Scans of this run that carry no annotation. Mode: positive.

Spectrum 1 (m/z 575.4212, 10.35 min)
216.9287(4)  226.9566(5)  261.1505(21)  337.1115(4)  573.1931(4)  573.3517(8)  573.4101(7)  573.4628(12)  573.8556(4)  575.4232(100)

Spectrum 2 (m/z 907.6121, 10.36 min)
226.9542(7)  430.9199(4)  873.6177(100)  874.1204(97)  874.6202(61)  875.1226(24)  875.6279(7)  903.6427(37)  904.1464(24)  904.6451(8)

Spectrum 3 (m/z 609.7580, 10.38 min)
226.9578(1)  447.3007(1)  505.3432(1)  563.3923(1)  590.0762(5)  590.4109(3)  590.7437(3)  591.0801(1)  608.0779(1)  609.7576(100)

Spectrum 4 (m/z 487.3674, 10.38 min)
90.9780(10)  129.9891(3)  158.9686(11)  216.9253(7)  218.9120(2)  226.9554(7)  240.9178(3)  485.2919(3)  485.3564(5)  487.3682(100)

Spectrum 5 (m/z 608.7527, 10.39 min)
129.9898(3)  158.9676(3)  226.9534(3)  265.9680(4)  447.2997(3)  590.0734(12)  590.4103(9)  590.7421(3)  605.4270(2)  608.7526(100)

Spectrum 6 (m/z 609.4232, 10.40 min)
389.2587(1)  447.2988(1)  563.3893(1)  590.0772(1)  590.4097(1)  609.4230(100)

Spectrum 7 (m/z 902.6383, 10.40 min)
226.9555(1)  447.2992(1)  505.3494(1)  621.4333(1)  737.5154(1)  873.6182(5)  874.1185(4)  874.6223(1)  901.1110(1)  902.6390(100)

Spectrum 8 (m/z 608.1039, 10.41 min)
175.1334(46)  226.9540(76)  265.9667(43)  389.2542(62)  438.2931(42)  447.2968(100)  467.8225(39)  505.3460(73)  563.3849(68)  590.0708(71)

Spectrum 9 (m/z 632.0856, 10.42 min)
90.9783(7)  158.9665(17)  226.9541(38)  608.7528(11)  609.0872(9)  609.4223(88)  609.7579(100)  610.0902(60)  610.4229(19)  610.7610(5)

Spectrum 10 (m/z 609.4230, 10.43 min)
608.7514(12)  609.0862(12)  609.2617(1)  609.4233(95)  609.6187(1)  609.7577(100)

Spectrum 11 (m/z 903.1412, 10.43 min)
563.3837(1)  679.4653(1)  873.6152(1)  874.1174(1)  901.6328(12)  903.1412(100)

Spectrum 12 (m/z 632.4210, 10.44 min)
90.9780(3)  158.9661(13)  226.9549(24)  608.7532(12)  609.0880(10)  609.4229(90)  609.7584(100)  610.0930(62)  610.4283(26)  610.7616(8)

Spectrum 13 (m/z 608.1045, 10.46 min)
117.0922(44)  313.2036(40)  389.2554(80)  409.2759(61)  438.2938(52)  447.3002(100)  467.3179(58)  496.3412(47)  505.3427(78)  563.3845(87)

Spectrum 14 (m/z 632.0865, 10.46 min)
90.9782(2)  158.9655(7)  226.9542(13)  608.7509(9)  609.0873(10)  609.4230(98)  609.7576(100)  610.0933(66)  610.4279(25)  610.7593(8)

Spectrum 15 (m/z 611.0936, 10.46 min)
608.7509(8)  609.0856(9)  609.4226(100)

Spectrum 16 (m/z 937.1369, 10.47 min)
901.6359(7)  902.1356(6)  902.6402(100)  903.1410(94)  903.6426(48)  904.1436(22)  904.6439(8)  905.1526(3)

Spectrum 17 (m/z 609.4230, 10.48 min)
608.7503(6)  609.0849(6)  609.4225(93)  609.7570(100)

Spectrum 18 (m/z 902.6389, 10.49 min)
447.2973(1)  563.3875(1)  621.4282(1)  679.4680(1)  902.6390(100)

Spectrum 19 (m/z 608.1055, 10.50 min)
117.0935(27)  380.2532(44)  389.2564(65)  409.2713(50)  438.2920(41)  447.2995(100)  467.3161(42)  496.3370(33)  505.3429(72)  563.3871(72)

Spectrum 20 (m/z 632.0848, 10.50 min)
158.9659(4)  226.9541(9)  608.7497(4)  609.0845(4)  609.4229(89)  609.7576(100)  610.0914(57)  610.4283(26)  610.7612(8)  628.7728(4)

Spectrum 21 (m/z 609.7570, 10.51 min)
608.7505(5)  609.0848(5)  609.2642(1)  609.4225(96)  609.7568(100)  610.0914(62)

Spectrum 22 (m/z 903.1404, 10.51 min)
679.4711(1)  901.6328(4)  903.1401(100)

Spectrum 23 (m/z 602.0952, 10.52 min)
380.2520(60)  389.2574(80)  409.2735(86)  438.2944(85)  438.7970(52)  447.3002(83)  467.3152(69)  599.4056(73)  599.7421(100)  600.0771(61)

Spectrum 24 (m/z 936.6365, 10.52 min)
901.6295(4)  902.1246(2)  902.6389(99)  903.1400(100)  903.6406(61)  904.1434(24)  904.6440(6)  905.1419(3)

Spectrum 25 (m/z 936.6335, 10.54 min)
901.6346(3)  902.1355(3)  902.6375(100)  903.1404(99)  903.5254(2)  903.6428(52)  904.1443(25)  904.6453(7)

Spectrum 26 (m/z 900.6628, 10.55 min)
117.0930(70)  226.9545(87)  389.2587(65)  447.3002(66)  505.3393(84)  563.3877(79)  621.4264(100)  679.4710(98)  737.5123(77)  853.5966(57)

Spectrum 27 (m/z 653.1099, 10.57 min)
337.1090(100)  338.1131(14)  609.4223(15)  609.7570(18)  610.0912(8)  628.0953(5)  628.7688(11)  629.0999(9)  629.4368(7)  653.1146(27)

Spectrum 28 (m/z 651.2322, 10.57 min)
226.9547(6)  337.1092(100)  338.1133(20)  609.4230(9)  609.7584(13)  610.0983(6)  610.4253(4)  628.7679(15)  629.1038(13)  629.4382(8)

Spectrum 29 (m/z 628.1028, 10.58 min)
158.9654(4)  216.9245(6)  226.9535(7)  317.1759(13)  318.1812(3)  609.4229(100)  609.7568(80)  610.0922(35)  610.4252(8)  628.0984(61)

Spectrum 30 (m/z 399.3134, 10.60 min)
129.9893(11)  135.0024(3)  197.9788(3)  396.4197(3)  396.4612(16)  397.4655(12)  399.3132(100)

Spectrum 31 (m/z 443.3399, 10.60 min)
90.9781(4)  179.0669(2)  315.1018(4)  333.1096(2)  371.1671(2)  389.1715(4)  441.3159(2)  443.3395(100)

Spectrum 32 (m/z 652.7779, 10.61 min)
337.1086(100)  338.1122(15)  609.7545(8)  628.0958(11)  628.4338(11)  628.7692(46)  629.1055(49)  629.4387(20)  629.7766(9)  652.7772(34)

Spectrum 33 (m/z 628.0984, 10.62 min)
216.9255(3)  226.9529(4)  317.1757(4)  447.3025(2)  609.4231(19)  609.7563(14)  610.0912(7)  621.4215(2)  625.4428(2)  628.0978(100)

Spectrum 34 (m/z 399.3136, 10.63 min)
129.9886(12)  135.0061(2)  339.3290(3)  396.4615(22)  397.2948(7)  397.4655(12)  399.3132(100)

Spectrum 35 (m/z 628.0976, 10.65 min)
226.9545(3)  317.1766(2)  389.2556(3)  409.2745(2)  447.2967(3)  505.3425(3)  609.4228(7)  609.7552(5)  621.4236(2)  628.0980(100)

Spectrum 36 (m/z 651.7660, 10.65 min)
226.9541(5)  337.1086(73)  338.1106(15)  628.0987(18)  628.4302(15)  628.7704(92)  629.1046(100)  629.4397(67)  629.7741(23)  630.1057(11)

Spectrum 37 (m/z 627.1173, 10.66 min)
158.9670(65)  226.9546(95)  317.1762(67)  438.2974(64)  447.3004(100)  496.3410(76)  505.3398(79)  563.3854(85)  609.4206(64)  621.4268(89)

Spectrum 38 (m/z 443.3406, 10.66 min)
129.9905(2)  158.9673(3)  179.0702(4)  315.1017(3)  441.3207(3)  443.3405(100)

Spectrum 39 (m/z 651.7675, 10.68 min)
337.1094(35)  338.1133(8)  628.0987(12)  628.4316(10)  628.7697(95)  629.1044(100)  629.4393(64)  629.7722(30)  630.1069(10)

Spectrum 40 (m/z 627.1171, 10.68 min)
226.9540(80)  380.2516(50)  389.2566(69)  409.2731(56)  438.2940(64)  447.2986(100)  467.3138(58)  505.3415(88)  563.3826(58)  621.4249(68)

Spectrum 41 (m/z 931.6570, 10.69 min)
226.9530(1)  447.2971(1)  505.3387(1)  621.4266(1)  679.4731(1)  737.5168(1)  795.5569(1)  902.6398(1)  903.1344(1)  931.6591(100)

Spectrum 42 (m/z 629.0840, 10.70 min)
628.0770(8)  628.4114(7)  628.7490(93)  629.0836(100)  629.4178(63)

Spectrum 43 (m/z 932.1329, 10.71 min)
117.0881(1)  157.1191(1)  505.3253(1)  563.3644(1)  621.4090(1)  679.4498(1)  737.4922(1)  930.6198(6)  932.1307(100)

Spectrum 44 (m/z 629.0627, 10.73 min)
628.0565(5)  628.3902(4)  628.7279(93)  628.9202(1)  629.0626(100)  629.3967(64)

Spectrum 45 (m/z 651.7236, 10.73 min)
337.0865(16)  338.0887(4)  628.0591(4)  628.3921(5)  628.7293(89)  629.0632(100)  629.3973(65)  629.7316(29)  630.0657(11)  630.3998(2)

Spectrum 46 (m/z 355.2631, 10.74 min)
80.9432(4)  90.9733(9)  158.9557(15)  216.9117(5)  226.9400(8)  353.2484(5)  355.2638(100)

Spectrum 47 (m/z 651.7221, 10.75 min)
337.0848(15)  338.0891(3)  628.0519(3)  628.7265(91)  629.0610(100)  629.3954(63)  629.7299(27)  630.0641(9)  630.3997(3)  648.4061(4)

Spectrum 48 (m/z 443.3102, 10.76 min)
90.9735(2)  259.0209(4)  333.0916(2)  337.0864(2)  389.1467(3)  441.2855(4)  443.3092(100)

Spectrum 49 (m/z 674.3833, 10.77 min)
365.1138(13)  628.7271(98)  629.0605(100)  629.3942(51)  629.7294(36)  630.0603(9)  671.7371(12)  672.0795(54)  672.4126(57)  672.7482(42)

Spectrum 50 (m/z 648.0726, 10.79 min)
337.0858(15)  628.7278(100)  629.0620(91)  629.3970(51)  629.7313(18)  630.0643(5)  648.0716(20)

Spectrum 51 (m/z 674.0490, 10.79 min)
365.1164(13)  628.7273(77)  629.0623(100)  629.3962(48)  629.7291(24)  648.0726(13)  648.4089(16)  671.7372(9)  672.0795(68)  672.4152(64)

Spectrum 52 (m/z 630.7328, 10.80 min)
628.7267(97)  629.0612(100)

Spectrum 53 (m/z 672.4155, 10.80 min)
628.7261(95)  629.0621(100)  629.3947(63)  629.7307(21)  647.4037(16)  647.7336(13)  648.0744(33)  648.4080(21)  648.7390(14)  672.4130(77)

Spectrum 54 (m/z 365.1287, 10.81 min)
90.9756(78)  105.0314(3)  158.9605(51)  226.9493(21)  243.0948(8)  365.1283(100)

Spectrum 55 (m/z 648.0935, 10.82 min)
226.9503(2)  337.0969(22)  338.1001(3)  628.7485(100)  629.0829(85)  629.4180(53)  629.7516(20)  630.0861(4)  648.0951(85)

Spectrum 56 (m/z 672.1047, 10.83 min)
628.7485(100)  629.0833(83)  629.4171(45)  629.7515(22)  647.4242(27)  647.7582(27)  648.0955(81)  648.4315(74)  648.7630(32)  672.1025(86)

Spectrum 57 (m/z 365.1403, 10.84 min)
90.9779(77)  105.0350(4)  158.9659(55)  161.0222(3)  226.9540(28)  243.1023(7)  365.1414(100)

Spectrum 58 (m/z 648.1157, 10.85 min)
226.9533(1)  337.1074(11)  338.1133(2)  628.7695(43)  629.1025(38)  629.4391(21)  629.7718(9)  630.1071(2)  648.1157(100)

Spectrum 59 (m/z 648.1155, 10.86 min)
226.9532(1)  337.1082(7)  338.1112(1)  447.2962(1)  628.7697(18)  629.1043(16)  629.4382(8)  629.7696(3)  630.1079(1)  648.1154(100)

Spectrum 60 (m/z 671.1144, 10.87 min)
628.7675(17)  629.1035(14)  629.4362(10)  647.4451(36)  647.7795(25)  648.1149(93)  648.4510(100)  648.7853(66)  649.1180(26)  649.4525(12)

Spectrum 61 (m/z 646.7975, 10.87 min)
337.1083(45)  447.2995(6)  467.3188(5)  505.3399(4)  563.3828(5)  621.4200(5)  628.7693(100)  629.1047(80)  629.4390(32)  629.7749(8)

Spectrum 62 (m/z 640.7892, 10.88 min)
380.2503(9)  409.2704(12)  438.2952(16)  438.7939(9)  447.2949(9)  467.3154(10)  638.1004(94)  638.4354(100)  638.7687(59)  639.1025(23)

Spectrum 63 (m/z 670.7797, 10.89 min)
226.9542(5)  628.7698(5)  629.1061(6)  647.4449(19)  647.7805(16)  648.1169(92)  648.4517(100)  648.7856(62)  649.1196(30)  649.4570(8)

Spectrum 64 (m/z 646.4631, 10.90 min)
337.1052(72)  389.2574(30)  409.2726(28)  438.2910(33)  447.2969(38)  505.3428(31)  621.4277(29)  628.7682(100)  629.1042(77)  629.4368(28)

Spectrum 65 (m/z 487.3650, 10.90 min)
80.9502(6)  90.9785(14)  129.9877(3)  148.9367(3)  158.9670(11)  216.9253(9)  218.9246(2)  226.9534(7)  485.3479(6)  487.3667(100)

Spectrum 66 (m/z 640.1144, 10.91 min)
380.2484(12)  389.2537(10)  409.2719(16)  438.2945(17)  447.2976(14)  467.3134(14)  496.3372(11)  525.3563(9)  638.0995(93)  638.4360(100)

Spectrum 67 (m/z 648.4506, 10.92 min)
337.1082(2)  628.7690(1)  629.1014(1)  629.4379(1)  648.4505(100)

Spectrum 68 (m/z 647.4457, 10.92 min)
337.1078(10)  409.2710(3)  438.2932(2)  447.2977(3)  505.3396(3)  621.4253(3)  628.7709(9)  629.1047(7)  629.4357(3)  647.4438(100)

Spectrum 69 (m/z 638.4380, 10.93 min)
158.9649(22)  226.9535(41)  380.2504(14)  389.2544(14)  409.2731(25)  438.2935(16)  447.2961(16)  467.3153(16)  496.3338(14)  638.4361(100)

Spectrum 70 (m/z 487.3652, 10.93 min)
80.9499(3)  90.9776(8)  129.9882(4)  158.9637(10)  216.9258(5)  226.9535(6)  485.3043(3)  485.3501(8)  485.3985(3)  487.3640(100)

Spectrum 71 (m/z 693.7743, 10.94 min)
216.9272(19)  226.9536(42)  648.1160(96)  648.4508(100)  648.7864(70)  649.1228(31)  691.1405(11)  691.4727(31)  691.8053(29)  692.1448(14)

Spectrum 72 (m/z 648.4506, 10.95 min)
337.1079(1)  648.4501(100)

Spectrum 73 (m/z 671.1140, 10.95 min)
647.4454(7)  647.7791(7)  648.1155(94)  648.4504(100)  648.7850(70)  649.1195(34)  649.4533(12)  649.7845(3)

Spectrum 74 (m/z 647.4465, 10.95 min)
337.1078(10)  389.2540(5)  438.2935(4)  447.2961(6)  505.3393(4)  563.3846(4)  621.4252(4)  628.7670(4)  629.1036(4)  647.4442(100)

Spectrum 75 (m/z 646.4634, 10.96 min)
337.1081(100)  389.2565(70)  409.2721(70)  438.2929(66)  438.7956(55)  447.2966(84)  496.3381(69)  505.3383(87)  563.3829(77)  621.4276(86)

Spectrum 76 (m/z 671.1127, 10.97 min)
647.4435(4)  647.7808(4)  648.1160(86)  648.4507(100)  648.7854(63)  649.1201(29)  649.4536(12)  649.7869(3)

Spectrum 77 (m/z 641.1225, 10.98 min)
380.2526(36)  389.2547(39)  409.2722(50)  438.2934(61)  447.2986(45)  467.3143(44)  496.3356(41)  638.0991(89)  638.4372(100)  638.7684(56)

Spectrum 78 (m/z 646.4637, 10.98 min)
337.1078(83)  380.2515(48)  389.2559(82)  409.2698(65)  438.2931(69)  447.2981(100)  467.3123(60)  505.3375(78)  563.3823(64)  621.4258(91)

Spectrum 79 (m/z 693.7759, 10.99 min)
226.9530(13)  648.1162(87)  648.4504(100)  648.7844(61)  649.1204(29)  649.4542(8)  691.1343(8)  691.4722(26)  691.8052(30)  692.1405(22)

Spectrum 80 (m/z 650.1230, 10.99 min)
647.4428(2)  647.7778(3)  648.1152(94)  648.4498(100)

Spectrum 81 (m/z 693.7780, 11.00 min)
216.9248(10)  226.9537(16)  648.1162(94)  648.4515(100)  648.7850(62)  649.1223(27)  649.4531(15)  691.4716(30)  691.8076(37)  692.1398(22)

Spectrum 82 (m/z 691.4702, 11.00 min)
216.9269(7)  226.9530(11)  648.1172(97)  648.4517(100)  648.7861(56)  649.1241(24)  649.4526(8)  666.7938(5)  667.4605(4)  691.4706(22)

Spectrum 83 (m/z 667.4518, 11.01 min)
647.4465(2)  647.7805(2)  648.1161(98)  648.4507(100)  648.7850(56)  649.1194(23)  649.4538(6)

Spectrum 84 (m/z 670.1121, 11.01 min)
648.1164(92)  648.4513(100)  648.7854(56)  649.1199(20)  649.4533(7)  649.7899(2)  666.7908(3)  667.1266(3)  667.4612(3)  667.7991(4)

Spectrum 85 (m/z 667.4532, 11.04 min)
648.1155(100)  648.4501(98)  648.7852(58)  649.1189(21)  649.4523(5)  667.4623(10)

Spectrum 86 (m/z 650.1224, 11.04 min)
648.1149(94)  648.4495(100)

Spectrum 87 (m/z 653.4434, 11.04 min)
226.9519(11)  337.1076(100)  338.1109(15)  648.7890(8)  649.1201(10)  649.4544(19)  649.7877(56)  650.1222(38)  650.4553(14)  653.4456(19)

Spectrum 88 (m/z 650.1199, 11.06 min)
648.1143(93)  648.4489(100)

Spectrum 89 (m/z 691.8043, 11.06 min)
226.9529(13)  648.1148(100)  648.4484(97)  648.7834(62)  649.1176(24)  666.7922(13)  667.1244(14)  667.4624(23)  667.7990(24)  691.8058(33)

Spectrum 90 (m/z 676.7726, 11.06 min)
226.9527(25)  265.9651(23)  337.1093(48)  338.1129(10)  365.1394(100)  366.1434(15)  648.1158(40)  648.4493(57)  648.7844(32)  649.1186(17)

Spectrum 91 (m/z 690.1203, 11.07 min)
226.9537(21)  648.1156(100)  648.4501(93)  648.7850(51)  649.1171(18)  666.7893(12)  667.1257(17)  667.4608(23)  667.7955(23)  668.1347(10)

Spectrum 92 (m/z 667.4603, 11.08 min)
226.9542(2)  648.1151(100)  648.4502(100)  648.7842(57)  649.1191(19)  649.4532(6)  664.4744(3)  667.4621(51)

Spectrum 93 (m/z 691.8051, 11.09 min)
648.1151(92)  648.4501(100)  648.7842(56)  649.1166(26)  666.7906(28)  667.1234(24)  667.4628(58)  667.7979(42)  668.1296(24)  691.8042(40)

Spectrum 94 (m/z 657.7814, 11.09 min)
117.0901(9)  226.9555(11)  317.1737(16)  389.2561(12)  438.2930(8)  447.2992(16)  505.3413(15)  563.3822(9)  621.4291(15)  657.7821(100)

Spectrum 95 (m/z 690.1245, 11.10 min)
226.9527(18)  648.1154(89)  648.4507(100)  648.7847(52)  649.1180(29)  666.7902(38)  667.1231(29)  667.4631(67)  667.7961(67)  668.1297(38)

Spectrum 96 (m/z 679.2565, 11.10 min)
158.9655(8)  337.1069(60)  338.1093(12)  365.1397(100)  366.1408(23)  648.1134(42)  648.4469(39)  648.7851(25)  649.1181(17)  677.4568(8)

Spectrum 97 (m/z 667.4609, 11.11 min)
226.9523(2)  648.1149(76)  648.4493(71)  648.7845(41)  649.1177(14)  649.4547(3)  667.4621(100)

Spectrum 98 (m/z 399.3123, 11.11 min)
86.0003(2)  90.9783(3)  129.9897(12)  158.9686(3)  379.3222(2)  396.4616(21)  397.4226(4)  397.4611(13)  399.3133(100)

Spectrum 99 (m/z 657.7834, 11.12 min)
117.0922(7)  226.9506(7)  317.1755(11)  389.2575(9)  409.2705(6)  447.2944(9)  467.3130(7)  496.3364(8)  563.3801(6)  657.7831(100)

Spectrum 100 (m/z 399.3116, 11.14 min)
90.9780(2)  129.9886(13)  197.9781(3)  396.4630(16)  397.3121(2)  397.4640(9)  399.3121(100)

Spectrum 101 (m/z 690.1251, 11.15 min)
648.1125(19)  648.4480(18)  648.7812(11)  666.7907(26)  667.1262(24)  667.4615(98)  667.7964(100)  668.1309(69)  668.4644(31)  668.7993(11)

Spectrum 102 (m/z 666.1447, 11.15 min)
158.9663(5)  226.9528(14)  409.2707(4)  447.2971(5)  648.1154(100)  648.4506(100)  648.7854(41)  649.1168(7)  663.4710(23)  664.4734(9)

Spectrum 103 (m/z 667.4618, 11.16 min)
226.9535(1)  648.1143(9)  648.4493(9)  648.7844(5)  649.1186(2)  649.4500(1)  667.4620(100)

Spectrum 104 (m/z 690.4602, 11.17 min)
226.9529(5)  648.1155(10)  648.4496(10)  666.7913(27)  667.1270(21)  667.4625(96)  667.7964(100)  668.1322(64)  668.4672(30)  668.7994(11)

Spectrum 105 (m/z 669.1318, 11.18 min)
648.1149(5)  648.4488(5)  648.7836(3)  666.7902(16)  667.1252(18)  667.4620(100)  669.1344(2)

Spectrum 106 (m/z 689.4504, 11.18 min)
226.9518(3)  648.1152(4)  648.4526(3)  666.7900(9)  667.1263(11)  667.4619(85)  667.7974(100)  668.1306(57)  668.4652(21)  668.8019(8)

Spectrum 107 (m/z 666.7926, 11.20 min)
226.9534(4)  389.2534(3)  409.2704(3)  648.1143(19)  648.4501(19)  648.7849(10)  649.1193(3)  663.4728(5)  664.4744(3)  666.7899(100)

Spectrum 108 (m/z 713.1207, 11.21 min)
666.7884(11)  667.4623(99)  667.7965(100)  668.1315(69)  668.4668(34)  668.8009(14)  710.4803(13)  710.8160(28)  711.1495(25)  711.4868(21)

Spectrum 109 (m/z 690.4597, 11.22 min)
666.7907(6)  667.1256(7)  667.4622(93)  667.7969(100)  668.1315(69)  668.4661(33)  668.8009(11)  669.1328(3)

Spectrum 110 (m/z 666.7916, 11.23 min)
389.2527(4)  438.2923(5)  447.2945(4)  467.3105(4)  621.4207(4)  648.1146(14)  648.4470(12)  648.7831(6)  663.4712(5)  666.7894(100)

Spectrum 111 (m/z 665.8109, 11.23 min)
226.9538(52)  389.2553(49)  409.2718(56)  438.2934(72)  447.2972(63)  467.3117(51)  505.3412(55)  648.1125(72)  648.4471(62)  663.4709(100)

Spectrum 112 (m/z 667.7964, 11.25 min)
648.1124(1)  667.7961(100)

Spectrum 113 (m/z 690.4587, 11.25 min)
666.7905(4)  667.1232(4)  667.4623(92)  667.7970(100)  668.1315(66)  668.4661(31)  668.8008(13)  669.1342(3)

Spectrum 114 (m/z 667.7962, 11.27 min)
666.7908(2)  667.1239(2)  667.4612(89)  667.6593(1)  667.7958(100)  668.1304(67)

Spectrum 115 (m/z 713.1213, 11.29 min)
667.4622(97)  667.7975(100)  668.1303(67)  668.4641(28)  668.8005(12)  669.1346(5)  710.4833(4)  710.8177(25)  711.1504(27)  711.4866(21)

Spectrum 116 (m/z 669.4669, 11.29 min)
667.4609(88)  667.7955(100)

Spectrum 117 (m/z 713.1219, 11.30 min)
667.4613(99)  667.7977(100)  668.1308(59)  668.4668(30)  668.7998(11)  686.8056(4)  710.4861(4)  710.8147(24)  711.1533(28)  711.4888(20)

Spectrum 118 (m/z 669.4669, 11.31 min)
667.4610(89)  667.7957(100)

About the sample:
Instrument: impact
Run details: method: C18 RP-UHPLC, positive mode, Bruker Maxis Impact; run type: blank
Study: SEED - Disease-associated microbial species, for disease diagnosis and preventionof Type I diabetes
